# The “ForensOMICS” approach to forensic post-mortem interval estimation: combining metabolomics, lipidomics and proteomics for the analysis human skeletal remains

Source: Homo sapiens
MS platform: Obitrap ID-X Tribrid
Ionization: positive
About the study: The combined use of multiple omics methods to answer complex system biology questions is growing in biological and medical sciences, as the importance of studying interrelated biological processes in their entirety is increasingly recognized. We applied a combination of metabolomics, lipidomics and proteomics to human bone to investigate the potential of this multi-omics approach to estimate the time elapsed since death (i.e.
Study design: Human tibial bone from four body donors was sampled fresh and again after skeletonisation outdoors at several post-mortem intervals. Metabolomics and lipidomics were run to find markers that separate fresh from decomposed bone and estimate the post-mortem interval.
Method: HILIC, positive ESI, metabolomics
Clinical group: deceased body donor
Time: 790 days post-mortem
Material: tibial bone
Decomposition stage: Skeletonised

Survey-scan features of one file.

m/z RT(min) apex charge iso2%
711.9214 2.82 1.1e5 - -
729.9576 2.82 6.8e4 - -
486.2909 2.82 6.5e4 - -
921.6886 2.82 5.8e4 - -
437.2348 2.82 5.7e4 - -
277.1150 2.82 5.6e4 - -
254.1492 2.82 5.4e4 - -
445.7889 2.82 5.2e4 - -
653.4128 2.82 5.0e4 - -
833.6370 2.82 4.6e4 - -
553.2982 2.83 7.0e4 - -
144.0803 2.83 5.9e4 - -
337.1900 2.84 2.7e5 - -
217.0965 2.84 1.8e5 - -
487.9739 2.84 1.3e5 3 -
597.3249 2.84 8.0e4 - -
751.9702 2.84 7.8e4 - -
866.0965 2.84 7.6e4 - -
767.4849 2.84 7.3e4 - -
718.5079 2.84 6.7e4 - -
305.1563 2.84 5.7e4 - -
372.2234 2.84 5.0e4 - -
421.2073 2.84 4.7e4 - -
539.7172 2.84 4.6e4 - -
235.1069 2.85 1.6e5 - -
502.6492 2.85 1.4e5 3 -
507.2438 2.85 1.1e5 - -
257.0889 2.85 1.0e5 - -
282.1418 2.85 8.7e4 - -
173.4595 2.86 2.1e5 - -
250.1154 2.86 1.7e5 - -
509.6614 2.86 1.5e5 - -
210.1230 2.86 1.5e5 - -
517.3240 2.86 1.3e5 3 -
212.1385 2.86 1.2e5 - -
149.0228 2.86 9.6e4 - -
619.3372 2.86 9.2e4 - -
624.9555 2.86 8.3e4 - -
202.1180 2.86 6.8e4 - -
258.1440 2.86 6.0e4 - -
